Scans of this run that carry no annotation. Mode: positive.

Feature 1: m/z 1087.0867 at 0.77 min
- 923.1013 (595)
- 923.0117 (2754)
- 922.0093 (9999)
- 581.1559 (559)
- 513.2632 (622)
- 398.1684 (604)
- 295.1916 (595)
- 167.1033 (489)
- 166.0859 (3606)
- 121.0863 (640)
- 120.0795 (533)

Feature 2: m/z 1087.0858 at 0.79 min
- 936.3577 (481)
- 924.0270 (637)
- 923.9805 (481)
- 923.0193 (2224)
- 922.0096 (9999)
- 842.2052 (502)
- 544.2661 (447)
- 512.2010 (468)
- 476.1515 (468)
- 166.0862 (2176)
- 120.0817 (400)

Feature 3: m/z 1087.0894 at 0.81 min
- 945.3479 (312)
- 927.5754 (381)
- 924.0038 (1230)
- 923.0082 (2384)
- 922.0109 (9999)
- 921.8801 (368)
- 920.8441 (412)
- 268.9534 (431)
- 193.0941 (374)
- 167.0859 (356)
- 166.0882 (1224)
- 120.0822 (537)

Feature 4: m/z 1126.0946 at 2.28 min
- 1121.0742 (1086)
- 1020.2480 (1207)
- 988.1594 (1187)
- 943.9992 (1127)
- 922.0106 (2032)
- 703.8961 (1147)
- 595.2975 (1086)
- 326.1242 (1046)
- 279.1284 (1368)
- 206.1024 (2495)
- 205.1240 (1187)
- 205.0989 (9999)
- 203.0526 (3642)
- 188.0715 (8935)
- 179.0851 (1489)
- 165.0129 (1267)
- 146.0654 (1046)
- 144.0829 (1247)

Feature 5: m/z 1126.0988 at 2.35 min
- 960.3809 (1094)
- 943.9918 (3340)
- 923.0211 (1189)
- 922.0117 (4074)
- 718.0327 (1339)
- 571.2222 (1094)
- 440.1325 (1207)
- 408.6538 (1075)
- 333.1550 (1321)
- 206.0970 (1302)
- 205.0986 (9999)
- 203.0527 (1359)
- 189.0723 (1151)
- 188.0706 (8300)
- 159.0941 (1226)
- 147.1776 (1302)
- 119.0651 (1339)
- 118.0780 (1207)

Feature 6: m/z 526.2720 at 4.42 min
- 400.2039 (1836)
- 399.2033 (5644)
- 384.2341 (1411)
- 383.2287 (5268)
- 306.1502 (1203)
- 305.1469 (3303)
- 287.1392 (1187)
- 277.1555 (1555)
- 270.1467 (1492)
- 245.1268 (4338)
- 235.1438 (1676)
- 230.1586 (1492)
- 229.1550 (9999)
- 218.1366 (1187)
- 217.1338 (1427)
- 183.1499 (1516)
- 155.0827 (1404)
- 136.0759 (1379)

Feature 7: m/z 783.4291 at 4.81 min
- 726.4176 (1487)
- 584.3156 (4284)
- 583.3212 (4130)
- 520.7701 (1467)
- 505.2548 (1776)
- 472.2279 (1506)
- 440.2394 (1564)
- 419.7659 (1583)
- 361.2361 (1428)
- 360.1914 (1409)
- 345.1830 (1525)
- 344.1808 (9999)
- 343.1772 (1699)
- 342.1760 (1467)
- 326.1722 (2008)
- 308.1997 (2085)
- 252.1380 (1390)
- 156.0765 (1487)

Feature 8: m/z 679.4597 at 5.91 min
- 679.4590 (9999)
- 651.8986 (817)
- 611.0169 (768)
- 559.0246 (801)
- 534.8924 (784)
- 523.5194 (784)
- 461.1544 (1013)
- 437.5250 (1013)
- 436.4321 (1209)
- 350.1584 (1095)
- 331.9727 (948)
- 269.0479 (980)
- 240.0736 (931)
- 230.1133 (801)
- 229.1566 (948)
- 175.1299 (817)
- 162.0663 (1013)
- 101.0749 (1177)

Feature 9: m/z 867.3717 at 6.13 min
- 456.1606 (464)
- 455.1690 (1712)
- 454.2614 (316)
- 454.1704 (3991)
- 454.1245 (404)
- 453.2323 (545)
- 453.1663 (9999)
- 437.1923 (697)

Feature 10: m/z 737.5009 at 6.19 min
- 737.5001 (9999)
- 581.9237 (1056)
- 540.9836 (920)
- 537.9731 (950)
- 506.5128 (980)
- 438.1949 (2005)
- 437.1966 (2610)
- 429.9369 (1071)
- 398.8198 (905)
- 380.0305 (1116)
- 332.2157 (1101)
- 273.1067 (1614)
- 225.1738 (965)
- 185.1289 (950)
- 170.0351 (1222)
- 133.9659 (905)
- 129.1053 (890)
- 84.0792 (995)

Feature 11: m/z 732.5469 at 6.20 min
- 534.2679 (1531)
- 530.2092 (1583)
- 479.3413 (1531)
- 438.2246 (1926)
- 438.1825 (1531)
- 437.1931 (9999)
- 437.0641 (1531)
- 389.0978 (1531)
- 371.2577 (1556)
- 304.0453 (1583)
- 274.0898 (1820)
- 273.1152 (2954)
- 270.9689 (1556)
- 252.2145 (1636)
- 244.1693 (1583)
- 233.1743 (2849)
- 206.0760 (1794)
- 147.1124 (1636)

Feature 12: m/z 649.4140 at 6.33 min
- 649.4124 (9999)
- 578.9273 (1568)
- 544.4707 (1225)
- 531.4319 (1446)
- 471.8888 (1666)
- 455.9359 (1471)
- 437.2011 (1201)
- 435.3824 (1495)
- 431.0628 (1225)
- 396.3146 (1152)
- 355.0299 (1446)
- 336.1732 (1544)
- 270.9721 (1177)
- 235.1709 (1396)
- 121.1018 (1446)
- 120.9640 (1177)
- 120.1368 (1152)
- 120.0823 (1177)

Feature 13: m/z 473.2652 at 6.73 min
- 434.2376 (1136)
- 433.2330 (9999)
- 416.2187 (825)
- 415.2242 (1578)
- 353.2615 (1411)
- 351.1486 (778)
- 313.2745 (2248)
- 312.9412 (837)
- 264.0273 (765)
- 234.1386 (765)
- 199.0622 (729)
- 176.9948 (1196)
- 164.0081 (837)
- 145.9966 (718)
- 131.0027 (837)
- 128.9471 (705)
- 120.0735 (705)
- 114.0899 (1279)

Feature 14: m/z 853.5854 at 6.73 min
- 853.5851 (9999)
- 851.5829 (1041)
- 849.3220 (1019)
- 845.8900 (1474)
- 808.0035 (1474)
- 744.0882 (1063)
- 712.0197 (976)
- 683.3155 (1063)
- 682.4168 (1041)
- 668.7247 (976)
- 578.5090 (1084)
- 465.3346 (1236)
- 439.1966 (1019)
- 370.0632 (1019)
- 365.9371 (1193)
- 324.8686 (1019)
- 233.1721 (1714)
- 117.0894 (1063)

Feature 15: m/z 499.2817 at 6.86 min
- 493.2298 (380)
- 475.2117 (1448)
- 460.2525 (890)
- 459.2467 (9999)
- 457.2000 (468)
- 441.2397 (1465)
- 423.8948 (415)
- 367.0524 (433)
- 357.0103 (427)
- 340.2894 (427)
- 339.2876 (1708)
- 332.1178 (421)
- 209.0545 (397)
- 195.0083 (676)
- 184.0741 (575)
- 181.0965 (397)
- 170.1154 (397)
- 120.9626 (617)

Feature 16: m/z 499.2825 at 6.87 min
- 475.2111 (828)
- 460.8217 (594)
- 460.2515 (1224)
- 459.2462 (9999)
- 441.2385 (1889)
- 426.5223 (549)
- 401.1772 (540)
- 399.9955 (567)
- 339.3625 (657)
- 339.2883 (1629)
- 306.0624 (711)
- 275.1603 (675)
- 260.1399 (630)
- 244.8997 (540)
- 195.0017 (837)
- 176.9949 (774)
- 123.1161 (549)
- 112.0291 (603)

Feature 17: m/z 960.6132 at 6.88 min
- 943.0403 (1545)
- 900.9797 (1321)
- 872.9770 (1293)
- 871.1102 (1265)
- 870.2714 (1545)
- 773.0450 (1377)
- 758.2103 (1461)
- 752.6209 (1293)
- 725.9587 (1573)
- 524.3159 (1545)
- 519.3842 (1433)
- 482.3173 (1377)
- 481.3092 (2724)
- 480.3890 (1489)
- 480.3087 (9999)
- 339.2930 (4858)
- 223.0518 (1601)
- 131.0005 (1798)

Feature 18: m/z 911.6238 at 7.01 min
- 911.6292 (9999)
- 784.7460 (1337)
- 722.9628 (1207)
- 697.1561 (1207)
- 561.1328 (1120)
- 545.9190 (1422)
- 342.2177 (1315)
- 305.1659 (1315)
- 234.1812 (1379)
- 216.1353 (1767)
- 194.1484 (1422)
- 175.1356 (1379)
- 162.0842 (1638)
- 145.0509 (1272)
- 131.0096 (1293)
- 121.0821 (1142)
- 118.0952 (1767)
- 117.1014 (1142)

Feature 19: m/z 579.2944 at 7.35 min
- 530.5755 (1175)
- 461.2830 (1463)
- 410.0251 (1197)
- 396.2515 (1241)
- 393.1749 (1131)
- 302.1420 (1817)
- 301.1405 (9999)
- 276.9937 (1219)
- 267.0597 (1197)
- 248.0801 (1442)
- 236.1567 (1241)
- 219.0295 (1575)
- 181.0244 (1131)
- 153.0963 (1131)
- 142.9470 (1219)
- 137.0692 (1308)
- 133.0861 (1374)
- 129.1065 (1197)

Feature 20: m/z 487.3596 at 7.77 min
- 487.3586 (9999)
- 485.3000 (858)
- 483.8166 (773)
- 406.3177 (1094)
- 406.2776 (965)
- 374.2278 (773)
- 356.2443 (1052)
- 314.9841 (965)
- 284.1221 (1008)
- 253.0073 (1288)
- 246.1330 (1052)
- 230.1224 (1159)
- 226.9878 (815)
- 215.0843 (1137)
- 183.1541 (901)
- 182.9066 (794)
- 175.0326 (1308)
- 99.8574 (1094)

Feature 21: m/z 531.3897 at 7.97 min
- 531.3834 (9999)
- 519.8557 (2052)
- 485.3004 (1734)
- 445.2768 (1648)
- 347.0187 (1416)
- 318.2137 (1589)
- 229.1586 (1532)
- 228.9359 (1821)
- 211.0280 (1359)
- 198.9894 (1503)
- 184.1375 (1445)
- 177.1457 (1589)
- 176.0623 (1908)
- 156.9598 (1648)
- 152.9880 (1589)
- 148.0059 (1532)
- 133.0907 (1532)
- 87.0433 (1648)

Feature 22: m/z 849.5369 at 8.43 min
- 808.0499 (928)
- 808.0057 (1737)
- 603.3667 (1113)
- 551.5006 (1028)
- 523.5659 (1028)
- 523.1838 (826)
- 521.3439 (860)
- 521.2579 (1282)
- 521.1805 (809)
- 520.2665 (3742)
- 519.3271 (1332)
- 519.2608 (9999)
- 487.7784 (843)
- 460.2166 (759)
- 353.2699 (2226)
- 313.3498 (995)
- 284.1997 (809)
- 281.0049 (928)

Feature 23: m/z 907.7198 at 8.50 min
- 761.7245 (660)
- 576.4944 (732)
- 576.2797 (688)
- 568.8355 (703)
- 529.8575 (703)
- 469.1859 (660)
- 467.3654 (1521)
- 466.3609 (4548)
- 465.5373 (1019)
- 465.5079 (660)
- 465.3556 (9999)
- 464.0201 (803)
- 353.2712 (1463)
- 329.0498 (660)
- 273.1596 (861)
- 204.0665 (803)
- 162.0743 (1363)
- 87.0472 (818)

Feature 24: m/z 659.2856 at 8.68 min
- 659.2843 (9999)
- 638.2998 (779)
- 607.3908 (1484)
- 581.2146 (825)
- 561.8303 (749)
- 551.3216 (1319)
- 519.2535 (765)
- 517.4155 (749)
- 506.5758 (884)
- 444.1454 (795)
- 286.1299 (779)
- 237.2181 (959)
- 234.1540 (1199)
- 184.0702 (1005)
- 175.1355 (779)
- 164.0060 (735)
- 120.9641 (779)
- 117.0929 (749)

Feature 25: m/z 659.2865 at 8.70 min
- 659.2845 (9999)
- 582.2294 (1186)
- 530.1590 (850)
- 530.0217 (920)
- 523.0699 (885)
- 501.3053 (903)
- 495.2585 (2070)
- 457.3338 (885)
- 439.1905 (938)
- 439.1488 (1062)
- 408.7783 (1115)
- 392.1665 (920)
- 389.2509 (920)
- 384.7654 (973)
- 339.3738 (920)
- 324.1886 (903)
- 140.9599 (938)
- 136.0585 (1203)

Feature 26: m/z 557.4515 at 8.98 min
- 554.4430 (595)
- 538.3794 (534)
- 399.2767 (604)
- 371.2197 (613)
- 356.0701 (560)
- 336.2646 (552)
- 316.9742 (586)
- 302.2164 (1760)
- 301.2757 (552)
- 301.2114 (9999)
- 300.0643 (525)
- 299.2981 (517)
- 202.1710 (525)
- 200.0454 (569)
- 177.0744 (595)
- 168.0606 (569)
- 163.1592 (595)
- 90.9780 (569)

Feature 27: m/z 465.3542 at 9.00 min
- 465.3552 (9999)
- 463.3340 (1205)
- 462.2744 (1005)
- 425.2757 (982)
- 405.3174 (1049)
- 368.3442 (1183)
- 353.2907 (1361)
- 353.2371 (1071)
- 324.1601 (1295)
- 281.0483 (1049)
- 279.1519 (1071)
- 276.7557 (1183)
- 245.1832 (1584)
- 239.1479 (1116)
- 224.1549 (1227)
- 223.1471 (960)
- 176.0707 (1339)
- 105.0812 (937)

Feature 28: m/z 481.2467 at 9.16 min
- 481.2465 (9999)
- 479.3722 (965)
- 479.3417 (1094)
- 443.1950 (1052)
- 428.4752 (880)
- 425.1817 (1781)
- 348.1347 (923)
- 346.1753 (1159)
- 333.1334 (880)
- 326.2573 (1202)
- 318.9415 (1308)
- 301.0719 (1159)
- 292.2996 (944)
- 284.2969 (880)
- 275.0849 (1974)
- 253.0647 (1030)
- 178.9922 (1180)
- 87.0471 (1052)

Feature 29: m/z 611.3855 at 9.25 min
- 611.3935 (9999)
- 594.2998 (1186)
- 592.4549 (1209)
- 588.8893 (1232)
- 586.8939 (1581)
- 565.5786 (1116)
- 530.4849 (1209)
- 480.2828 (1163)
- 476.2941 (1139)
- 418.2502 (1186)
- 406.0185 (1163)
- 381.3088 (1186)
- 301.1584 (1628)
- 299.1609 (1279)
- 200.1244 (1395)
- 175.1314 (1232)
- 157.1296 (1139)
- 87.0450 (1418)

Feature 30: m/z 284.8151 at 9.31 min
- 241.2675 (4826)
- 236.9671 (5517)
- 229.1949 (4482)
- 216.2378 (5258)
- 214.0897 (4826)
- 203.8733 (4311)
- 202.0855 (5000)
- 199.1187 (4914)
- 188.0727 (8446)
- 186.0565 (5346)
- 180.0842 (5170)
- 175.0627 (9999)
- 174.0559 (8446)
- 171.9380 (5605)
- 146.0584 (4567)
- 130.0649 (6376)
- 103.0976 (4567)
- 88.0646 (6982)

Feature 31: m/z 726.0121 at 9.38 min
- 687.5366 (720)
- 687.4386 (1332)
- 686.4333 (4597)
- 685.4335 (9999)
- 665.4514 (633)
- 609.6519 (806)
- 589.5118 (687)
- 543.3809 (655)
- 349.7829 (677)
- 233.1728 (741)
- 215.1446 (1407)
- 210.1250 (784)
- 208.9107 (677)
- 186.1417 (677)
- 186.1200 (967)
- 176.1351 (1042)
- 175.1369 (1106)
- 117.0903 (1880)

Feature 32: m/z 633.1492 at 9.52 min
- 633.1458 (9999)
- 631.5905 (1193)
- 631.3930 (2113)
- 504.8948 (1234)
- 373.0948 (1171)
- 357.0606 (1422)
- 356.0650 (1193)
- 341.9973 (1171)
- 309.2147 (1193)
- 301.0563 (1276)
- 300.0585 (1193)
- 286.0054 (2154)
- 225.0724 (1255)
- 221.1559 (1380)
- 211.0108 (1193)
- 185.0830 (1360)
- 184.8829 (1213)
- 130.1533 (1527)

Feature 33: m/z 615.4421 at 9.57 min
- 615.4455 (9999)
- 613.4426 (1085)
- 613.0242 (1446)
- 478.3104 (1085)
- 459.2572 (1234)
- 390.2477 (1128)
- 387.1124 (1213)
- 327.2273 (1213)
- 285.8087 (1255)
- 269.8118 (1106)
- 268.9863 (1170)
- 227.1229 (1085)
- 202.8612 (1426)
- 184.8882 (1106)
- 165.0895 (1064)
- 135.1003 (1170)
- 109.1049 (1850)
- 80.9482 (1595)

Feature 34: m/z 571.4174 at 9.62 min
- 571.4151 (9999)
- 569.5776 (1004)
- 569.3751 (900)
- 553.4084 (857)
- 451.3800 (1046)
- 428.3060 (1025)
- 412.2701 (1632)
- 345.1770 (1046)
- 314.3391 (941)
- 309.1689 (1025)
- 293.0815 (857)
- 269.7398 (1193)
- 220.8721 (983)
- 208.1616 (1318)
- 202.8950 (1171)
- 199.1745 (1130)
- 194.0874 (1088)
- 111.0423 (837)

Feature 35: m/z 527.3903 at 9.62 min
- 527.3927 (9999)
- 525.2831 (720)
- 514.9135 (951)
- 502.8194 (829)
- 493.3343 (671)
- 490.2836 (585)
- 463.3045 (659)
- 325.1197 (634)
- 303.8268 (805)
- 283.2672 (585)
- 262.9046 (585)
- 241.1469 (634)
- 184.8860 (756)
- 182.1494 (683)
- 158.9661 (561)
- 147.1172 (585)
- 117.0885 (915)
- 104.9507 (793)

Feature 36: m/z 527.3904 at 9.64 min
- 527.3918 (9999)
- 524.5939 (583)
- 524.3137 (593)
- 521.0076 (774)
- 509.2545 (794)
- 464.1350 (563)
- 442.2325 (693)
- 388.1768 (623)
- 362.6706 (603)
- 361.0370 (603)
- 229.0804 (603)
- 211.1031 (583)
- 184.8862 (1206)
- 178.9016 (754)
- 177.1140 (563)
- 162.9077 (854)
- 115.9598 (744)
- 110.9125 (704)

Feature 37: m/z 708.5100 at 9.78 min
- 706.7055 (1443)
- 665.4517 (3440)
- 664.4479 (2885)
- 663.5186 (1127)
- 663.4481 (6464)
- 647.4007 (1146)
- 635.4536 (1127)
- 609.3992 (1561)
- 608.3836 (1759)
- 607.3926 (9999)
- 578.5225 (1205)
- 552.3323 (2114)
- 551.3303 (7944)
- 496.2732 (3755)
- 495.2650 (4782)
- 203.0511 (1344)
- 185.1210 (1127)
- 176.0628 (1166)

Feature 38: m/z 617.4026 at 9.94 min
- 617.4070 (9999)
- 615.4377 (1780)
- 614.9101 (2944)
- 604.3770 (2071)
- 527.2878 (2330)
- 500.4817 (1780)
- 494.8055 (1877)
- 485.3177 (1780)
- 481.9951 (1942)
- 451.3925 (2330)
- 378.9962 (1780)
- 359.3051 (1942)
- 338.3561 (2622)
- 230.1194 (2201)
- 216.9133 (1877)
- 214.9707 (1974)
- 205.1068 (2007)
- 115.0751 (1942)

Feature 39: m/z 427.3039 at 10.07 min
- 427.3011 (9999)
- 397.2935 (1147)
- 386.2139 (1055)
- 382.0062 (1354)
- 376.8600 (986)
- 371.1588 (1055)
- 358.1238 (1743)
- 340.8187 (1330)
- 340.3271 (848)
- 335.0813 (871)
- 289.1781 (1835)
- 226.9496 (1078)
- 201.0225 (1193)
- 185.8930 (1078)
- 176.0629 (1628)
- 165.0157 (1582)
- 157.0050 (1124)
- 120.9883 (1490)

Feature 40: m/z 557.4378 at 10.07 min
- 557.4379 (9999)
- 541.5673 (1263)
- 518.0182 (1290)
- 516.8741 (1263)
- 515.3244 (1398)
- 501.4396 (1236)
- 492.2762 (1424)
- 465.3788 (1505)
- 457.2834 (1586)
- 440.7923 (1882)
- 401.9270 (1371)
- 329.1292 (1317)
- 270.1095 (1559)
- 242.8513 (2097)
- 226.8837 (1936)
- 190.9023 (1290)
- 184.8927 (3117)
- 147.1199 (1263)

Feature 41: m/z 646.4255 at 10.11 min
- 646.4255 (9999)
- 644.5055 (934)
- 607.0101 (915)
- 550.4948 (1005)
- 512.9942 (898)
- 386.8936 (1382)
- 353.7878 (898)
- 282.1491 (898)
- 261.1672 (898)
- 251.1614 (1005)
- 247.8925 (879)
- 242.2845 (1113)
- 230.1439 (1005)
- 206.1333 (969)
- 195.1053 (1203)
- 177.1247 (1239)
- 157.1252 (1185)
- 115.0881 (1346)

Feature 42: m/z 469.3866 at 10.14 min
- 469.3875 (9999)
- 467.8179 (1280)
- 466.3548 (723)
- 448.3074 (1020)
- 444.3597 (1243)
- 430.3211 (779)
- 429.3238 (723)
- 371.2929 (705)
- 343.2931 (816)
- 326.8719 (1020)
- 318.7857 (742)
- 305.7919 (872)
- 284.8091 (853)
- 228.2001 (1039)
- 227.0065 (890)
- 176.0735 (1058)
- 162.0466 (965)
- 132.0998 (1094)

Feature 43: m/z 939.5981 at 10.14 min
- 939.5920 (9999)
- 937.5903 (3044)
- 936.6736 (1146)
- 773.3123 (1146)
- 704.5411 (1245)
- 639.4241 (1225)
- 603.5237 (1087)
- 591.4296 (1067)
- 565.5029 (1265)
- 528.3017 (1146)
- 520.3510 (1146)
- 489.7743 (1127)
- 433.3767 (1067)
- 344.7606 (1166)
- 293.8756 (1087)
- 162.0744 (1265)
- 150.9788 (1087)
- 132.1066 (1087)

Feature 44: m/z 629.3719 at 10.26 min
- 629.3737 (9999)
- 627.3892 (1062)
- 626.4155 (1042)
- 569.3425 (1004)
- 465.3396 (965)
- 447.8313 (1023)
- 446.8265 (984)
- 394.9587 (1197)
- 374.2939 (1004)
- 339.1872 (926)
- 314.1984 (926)
- 306.2749 (984)
- 300.0758 (1294)
- 284.8303 (946)
- 175.0303 (965)
- 162.9180 (908)
- 124.0378 (1177)
- 80.9500 (1004)

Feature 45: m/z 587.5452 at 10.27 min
- 587.5469 (9999)
- 585.3893 (963)
- 549.0591 (887)
- 529.0155 (765)
- 473.3889 (810)
- 468.9186 (887)
- 441.3053 (948)
- 385.1477 (841)
- 352.9731 (810)
- 335.9621 (856)
- 286.8095 (994)
- 254.8513 (1009)
- 208.9685 (841)
- 201.1181 (765)
- 193.0780 (795)
- 190.8986 (1269)
- 188.0835 (841)
- 145.0870 (1086)

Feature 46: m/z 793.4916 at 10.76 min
- 793.4860 (9999)
- 773.0185 (1468)
- 724.7712 (1634)
- 663.4620 (2492)
- 663.4223 (2522)
- 587.5532 (1551)
- 487.6818 (2077)
- 391.9974 (1606)
- 330.9708 (1468)
- 288.9581 (1578)
- 239.0741 (1745)
- 234.1845 (1551)
- 200.1158 (1551)
- 185.7869 (2132)
- 130.0944 (1551)
- 118.0953 (1745)
- 105.0730 (1523)
- 102.0608 (1994)

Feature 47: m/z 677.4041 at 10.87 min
- 677.4073 (9999)
- 675.5129 (1360)
- 675.4465 (1360)
- 663.4207 (1260)
- 652.4324 (1788)
- 631.4005 (1738)
- 605.3798 (1435)
- 536.4630 (1310)
- 515.2836 (1411)
- 438.1994 (1411)
- 434.9928 (1310)
- 393.3168 (1411)
- 369.3680 (1310)
- 343.7862 (1260)
- 320.8577 (1561)
- 288.9613 (1385)
- 179.0027 (1612)
- 164.0872 (1260)

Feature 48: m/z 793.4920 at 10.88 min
- 793.4910 (9999)
- 708.4518 (1658)
- 661.5377 (1543)
- 589.3419 (1628)
- 587.3071 (1714)
- 581.5546 (1714)
- 558.9454 (1658)
- 543.0710 (1485)
- 515.3694 (1515)
- 420.9003 (1543)
- 417.8674 (1686)
- 352.8983 (1600)
- 317.9870 (1485)
- 269.0320 (1600)
- 216.9369 (1485)
- 197.0834 (2685)
- 174.0112 (1515)
- 111.0885 (1914)

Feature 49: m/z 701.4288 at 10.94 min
- 701.4310 (9999)
- 698.9511 (580)
- 646.4095 (420)
- 640.9222 (407)
- 565.0060 (413)
- 497.2665 (460)
- 457.2787 (467)
- 446.7971 (607)
- 313.1774 (400)
- 267.1736 (500)
- 253.1880 (500)
- 229.1434 (553)
- 204.1346 (427)
- 175.0434 (480)
- 157.0995 (427)
- 117.0854 (413)
- 90.9792 (540)
- 87.0418 (727)

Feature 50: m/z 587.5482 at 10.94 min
- 587.5486 (9999)
- 584.4781 (543)
- 565.3856 (589)
- 528.8556 (543)
- 451.1230 (727)
- 329.2119 (663)
- 311.2876 (562)
- 307.0095 (562)
- 269.2408 (571)
- 256.1542 (562)
- 242.8976 (525)
- 216.9283 (516)
- 204.0607 (626)
- 177.0136 (543)
- 176.0680 (672)
- 121.1019 (534)
- 93.0545 (598)
- 90.9761 (672)

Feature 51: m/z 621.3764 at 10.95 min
- 619.3626 (9999)
- 591.3660 (1291)
- 554.3903 (3415)
- 553.3887 (3208)
- 519.4529 (1438)
- 515.3336 (1333)
- 469.4785 (1083)
- 426.9006 (1291)
- 314.1842 (1500)
- 313.1831 (2208)
- 307.2673 (1042)
- 299.0058 (1083)
- 263.2015 (1146)
- 231.0012 (1354)
- 176.0545 (1562)
- 170.9152 (1042)
- 158.9613 (1146)
- 80.9464 (1333)

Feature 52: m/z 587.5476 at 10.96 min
- 587.5479 (9999)
- 567.3044 (562)
- 553.3433 (640)
- 516.3537 (581)
- 506.9962 (562)
- 480.5565 (572)
- 475.8008 (668)
- 463.3219 (688)
- 429.2942 (552)
- 355.9146 (591)
- 227.1284 (601)
- 218.9207 (610)
- 216.9263 (668)
- 215.0408 (572)
- 199.1270 (591)
- 157.0795 (610)
- 149.0234 (581)
- 147.8585 (640)

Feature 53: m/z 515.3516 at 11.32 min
- 515.3568 (9999)
- 513.5099 (1179)
- 512.5104 (2126)
- 425.3046 (1389)
- 361.0412 (1284)
- 336.8045 (2863)
- 313.0404 (1221)
- 284.2803 (1158)
- 268.0647 (1200)
- 254.0429 (1137)
- 233.8957 (1432)
- 218.9239 (1158)
- 158.9739 (1263)
- 157.9903 (1557)
- 154.9715 (1221)
- 146.9150 (1179)
- 102.0869 (1137)
- 90.9762 (1284)

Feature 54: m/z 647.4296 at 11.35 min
- 647.4305 (9999)
- 634.5317 (1308)
- 609.2946 (1355)
- 604.9177 (1449)
- 521.3984 (1495)
- 515.7579 (1495)
- 511.1813 (1401)
- 481.3022 (1262)
- 452.8812 (1378)
- 421.2636 (1378)
- 385.2297 (1262)
- 352.8836 (1449)
- 344.9263 (1542)
- 328.0263 (1355)
- 184.8849 (1518)
- 184.1647 (1378)
- 177.1194 (1589)
- 98.9855 (1728)

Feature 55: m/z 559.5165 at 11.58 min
- 559.5167 (9999)
- 557.4311 (1037)
- 556.5610 (867)
- 515.3109 (1747)
- 470.3966 (895)
- 437.1893 (909)
- 333.0210 (881)
- 331.8539 (895)
- 298.9029 (767)
- 290.9520 (767)
- 286.0998 (923)
- 282.9913 (824)
- 226.9512 (1307)
- 210.7916 (824)
- 178.0945 (795)
- 162.0515 (2500)
- 146.0056 (1449)
- 134.0190 (1080)

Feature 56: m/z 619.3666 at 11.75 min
- 619.3666 (9999)
- 617.7141 (1313)
- 617.4205 (1058)
- 617.3111 (1788)
- 580.9654 (1022)
- 573.3602 (1167)
- 446.9735 (931)
- 348.8917 (1040)
- 346.9931 (949)
- 315.2176 (931)
- 283.0146 (894)
- 218.9191 (1003)
- 218.1097 (931)
- 157.0870 (876)
- 137.0111 (949)
- 134.9996 (1295)
- 90.9818 (949)
- 89.0636 (1258)

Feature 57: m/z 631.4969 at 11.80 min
- 629.4236 (851)
- 629.0969 (1487)
- 628.7405 (1775)
- 587.4389 (2727)
- 586.4398 (3305)
- 585.5436 (1025)
- 585.4028 (1111)
- 531.3821 (895)
- 530.3801 (7216)
- 475.3163 (3476)
- 474.3124 (9999)
- 418.2485 (1659)
- 343.2236 (1111)
- 226.9536 (1241)
- 218.9243 (866)
- 200.9749 (823)
- 176.0711 (823)
- 134.9991 (866)

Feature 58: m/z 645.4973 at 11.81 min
- 645.4988 (949)
- 642.3994 (991)
- 612.4258 (743)
- 609.4188 (757)
- 608.4186 (9999)
- 586.4084 (853)
- 533.3282 (770)
- 497.4997 (743)
- 436.0604 (770)
- 372.1519 (894)
- 310.8852 (729)
- 271.8770 (853)
- 261.1229 (825)
- 260.9880 (963)
- 244.0335 (743)
- 206.8937 (963)
- 175.0360 (812)
- 135.1170 (825)

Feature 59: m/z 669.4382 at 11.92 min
- 669.4431 (9999)
- 646.9100 (1164)
- 537.3330 (1207)
- 485.3667 (1185)
- 479.7031 (1164)
- 414.2994 (1315)
- 405.9139 (1185)
- 311.2972 (1357)
- 269.0974 (1337)
- 259.9607 (1379)
- 259.1793 (1357)
- 250.9724 (1185)
- 226.9464 (1250)
- 219.1709 (1466)
- 216.9254 (1142)
- 158.9623 (1185)
- 135.0057 (1207)
- 87.0453 (1379)

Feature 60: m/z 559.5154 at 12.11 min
- 559.5171 (9999)
- 557.6303 (1334)
- 557.4648 (1274)
- 535.8729 (1135)
- 533.4689 (1315)
- 515.3155 (2788)
- 479.0020 (1235)
- 387.3276 (1116)
- 384.1417 (1573)
- 273.1758 (1374)
- 216.9164 (1195)
- 208.9426 (1195)
- 202.0551 (1095)
- 190.0515 (1255)
- 187.9908 (1116)
- 162.0503 (1972)
- 158.9650 (1992)
- 135.0070 (1394)

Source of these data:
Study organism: Homo sapiens
MS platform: maXis
Preparation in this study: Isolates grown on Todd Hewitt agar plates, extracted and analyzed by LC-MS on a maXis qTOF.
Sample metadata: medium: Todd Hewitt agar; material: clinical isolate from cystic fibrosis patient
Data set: CF Strains Todd Hewitt Agar
